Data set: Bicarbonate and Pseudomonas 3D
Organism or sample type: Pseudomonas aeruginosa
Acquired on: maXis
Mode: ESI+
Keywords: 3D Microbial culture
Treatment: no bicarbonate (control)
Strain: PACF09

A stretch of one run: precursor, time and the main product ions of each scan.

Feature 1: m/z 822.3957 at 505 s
strong (>30%): 184.0740 822.3925
medium (5-30%): 86.0940 185.0718 187.0765 321.1349 421.3440 433.2306 451.2967 491.1931 543.4906 545.2205 619.3419 629.4346 633.5715 634.5776 792.0844 807.5660

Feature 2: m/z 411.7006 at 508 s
strong (>30%): 411.7025
medium (5-30%): 106.0470 115.0764 125.0876 125.1387 169.0251 205.2029 207.1323 213.0471 244.1683 245.1850 265.2861 272.2335 273.2249 300.1275 301.1383 355.3116 405.8580

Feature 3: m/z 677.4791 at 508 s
strong (>30%): 349.2782 351.2472 677.4814
medium (5-30%): 98.1077 138.0571 173.1616 320.1740 346.2873 347.2348 349.2251 352.2479 352.2756 353.2389 378.3253 391.2867 421.2259 478.3180 577.5139

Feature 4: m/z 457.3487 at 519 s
strong (>30%): 457.3473
medium (5-30%): 157.0773 166.0662 174.1479 226.2464 324.1950 352.3690 357.2941 454.4924
weak (<5%): 85.0276 103.0531 107.0853 127.0762 136.0628 178.1035 373.1668 416.3973 454.5330

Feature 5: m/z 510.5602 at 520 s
strong (>30%): 510.5620
medium (5-30%): 89.0591 106.0634 111.0690 124.1246 140.0683 184.0768 195.1246 204.0854 233.2209 242.8779 254.2839 261.1679 314.7447 329.1348 330.8030 451.3296 508.5800

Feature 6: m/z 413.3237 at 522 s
strong (>30%): 413.3238
medium (5-30%): 95.0855 101.0712 158.9989 175.0739 210.0346 216.1336 231.0192 233.0266 248.0350 251.2352 261.2707 264.2673 301.1314 351.2281 356.2977 365.1543 411.7073

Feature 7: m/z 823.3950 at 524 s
strong (>30%): 184.0762 820.3741 821.3719 821.3828 823.3942
medium (5-30%): 127.1457 131.0847 169.9593 183.1229 185.0810 244.8459 292.0974 345.1933 433.1812 618.3928 684.6127 820.5867 821.0721

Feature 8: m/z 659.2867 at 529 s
strong (>30%): 659.2872
medium (5-30%): 98.9818 109.0982 135.0838 267.0049 285.2350 301.1487 311.2958 333.2821 337.0251 349.2640 362.2318 363.2945 375.2780 387.2474 528.1989 535.2692 639.3151

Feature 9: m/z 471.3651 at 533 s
strong (>30%): 471.3648
medium (5-30%): 111.1151 116.0530 144.9852 175.0396 210.0577 260.1655 269.1007 282.3151 286.0345 294.1222 309.0229 313.1528 317.2783 358.7483 379.9865 383.1432 469.5077

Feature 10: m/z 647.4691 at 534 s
strong (>30%): 647.4714
medium (5-30%): 141.0912 154.1094 162.1069 218.0755 222.1392 260.2468 264.2688 329.1422 335.2551 346.1432 355.2780 421.3280 465.3524 594.7147 600.6432
weak (<5%): 316.3585 351.2505

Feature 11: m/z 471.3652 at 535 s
strong (>30%): 471.3623
medium (5-30%): 101.0632 107.0841 140.9827 184.0734 191.1083 201.0189 241.1556 259.2025 279.0848 281.1174 335.1302 347.1535 347.1828 401.3098 425.2007 468.4535 469.2924

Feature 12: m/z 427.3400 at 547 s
strong (>30%): 324.3272 425.7110 427.3363
medium (5-30%): 79.0546 106.0838 188.0674 215.0332 259.2407 280.3112 296.1606 297.2906 300.1317 301.1347 312.2949 323.7011 369.1762 382.0504 388.6800

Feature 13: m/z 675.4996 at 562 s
strong (>30%): 675.5023
medium (5-30%): 90.0616 137.1058 149.0946 184.0739 227.2010 258.1377 262.9826 315.1573 319.2284 320.1845 340.3207 343.2643 347.2986 391.3044 537.5152 599.4351 664.2379

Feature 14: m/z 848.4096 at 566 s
strong (>30%): 184.0725 848.4117
medium (5-30%): 133.0858 155.1747 183.0663 185.0700 185.0889 199.1769 204.0853 305.9762 337.2328 370.2004 391.2628 534.9927 579.4516 633.5804 812.6860 846.4134

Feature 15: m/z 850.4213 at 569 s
strong (>30%): 184.0724 848.4097 850.4231
medium (5-30%): 204.0995 273.9743 319.2213 350.1670 393.2036 481.3744 511.4420 525.3585 575.6777 611.5406 639.3423 693.4927 756.5714 807.9820 846.3962

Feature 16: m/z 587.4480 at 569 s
strong (>30%): 587.4460
medium (5-30%): 119.0854 139.0890 161.1263 167.0872 186.1939 197.0423 199.0956 216.0721 286.1688 290.1741 314.2235 345.2410 400.9273 419.3389 463.3516 473.3735 585.4603

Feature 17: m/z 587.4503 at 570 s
strong (>30%): 587.4470
medium (5-30%): 177.1153 221.1951 246.9342 251.1753 260.1629 261.1609 288.2035 289.1991 293.2194 361.3108 367.3492 411.2417 428.3419 452.8394 495.6572 543.4907 585.5044

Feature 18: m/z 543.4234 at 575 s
strong (>30%): 543.4234
medium (5-30%): 83.0849 124.0826 143.9817 165.1096 178.0876 191.1798 211.0933 214.0610 235.0794 263.2054 295.1971 301.1329 319.2998 376.2182 425.2131 541.2459 541.3640

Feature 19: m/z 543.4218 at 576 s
strong (>30%): 543.4230
medium (5-30%): 95.0797 96.0766 103.0411 121.1004 124.0869 135.1185 149.0899 153.9392 233.0904 237.2175 240.2365 258.0900 260.1642 261.1656 267.1835 276.1603 541.3736

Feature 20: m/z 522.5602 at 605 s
strong (>30%): 522.5638
medium (5-30%): 95.0855 101.0684 123.1168 126.8837 129.0852 147.1184 193.1306 223.1715 231.0284 243.1476 259.2386 282.3152 284.2939 369.2645 416.2393 481.2875 519.4045

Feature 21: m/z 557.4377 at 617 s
strong (>30%): 101.0702 557.4343
medium (5-30%): 110.0553 118.0854 151.0818 223.0704 247.2061 260.1631 267.1348 274.1720 279.1473 311.2948 319.2642 333.1499 389.3507 399.2378 420.2596 431.3091

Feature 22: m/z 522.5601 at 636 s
strong (>30%): 522.5583
medium (5-30%): 242.2160 270.2810 284.2910
weak (<5%): 81.0679 95.0854 124.0868 151.1501 184.0789 260.1663 269.2948 271.2795 284.3189 301.1346 307.3023 315.2137 506.5464 520.5687

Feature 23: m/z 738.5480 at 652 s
strong (>30%): 184.0748 738.5463
medium (5-30%): 89.0760 117.0552 120.9627 130.0989 175.1238 223.1595 288.1922 296.2602 315.1470 367.1094 373.2130 434.3115 484.3232 507.4182 697.5352 734.5685

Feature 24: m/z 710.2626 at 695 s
strong (>30%): 663.4501 664.4517 667.2319 668.2407 669.2348 708.2601 710.2604
medium (5-30%): 294.9407 401.0786 467.1375 607.3941 608.3893 670.2402 673.2437 686.2798 707.4684 708.4420 708.5029

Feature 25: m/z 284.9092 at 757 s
strong (>30%): 146.0623 158.0628 175.0615 176.0676 186.0547 188.0721 214.1056 240.2299
medium (5-30%): 93.0726 124.0890 147.0623 174.0560 183.1767 187.0566 189.0747 202.0914 217.1107 283.1694

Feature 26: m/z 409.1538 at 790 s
strong (>30%): 268.0619 270.0590
medium (5-30%): 101.0698 124.0874 130.1546 190.1586 206.0170 211.0095 217.0170 227.0330 228.0170 229.0140 230.0159 231.0151 245.0435 269.0609 309.0862 310.0738

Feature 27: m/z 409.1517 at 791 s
strong (>30%): 268.0612 270.0587
medium (5-30%): 121.9638 184.0696 186.9918 204.0234 210.0068 212.0036 227.0354 228.0186 229.0172 240.0085 247.0440 251.0378 264.2660 269.0627 271.0589 309.0889

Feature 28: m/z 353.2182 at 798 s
strong (>30%): 148.0871 230.1403
medium (5-30%): 67.9512 121.0742 124.0894 147.0846 149.0845 177.1630 189.1144 190.0950 230.1839 231.1200 231.1407 241.1370 254.1384 255.1365 310.3416 351.3351

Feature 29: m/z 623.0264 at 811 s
strong (>30%): 214.9231 242.1161 322.9573 323.9297 336.1711 393.9708 395.9578 456.0337 459.4273 477.9966 479.7138 492.2989 534.2339 540.0046 546.1717 551.6016 598.6950 613.6506

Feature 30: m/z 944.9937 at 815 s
strong (>30%): 96.0491 165.0046 216.9611 266.9135 292.9536 309.1481 330.3724 347.0825 372.1110 379.1146 694.2827 737.7490 774.8250 785.9973 856.2578 922.0267 930.5135 944.9980

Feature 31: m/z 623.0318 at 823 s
strong (>30%): 101.0750 112.0493 131.0003 155.9951 248.8962 393.0219 395.9671 396.8734 413.7521 418.0409 491.1615 491.6506 540.0072 558.0161 598.6559 623.0325
medium (5-30%): 447.7475 475.7557

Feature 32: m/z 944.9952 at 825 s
strong (>30%): 149.9403 264.8795 476.2415 603.6368 619.3015 651.7401 662.7216 668.7787 728.8942 775.5111 778.1094 780.6565 789.0429 795.1799 808.8024 810.9916 922.0258 944.9908
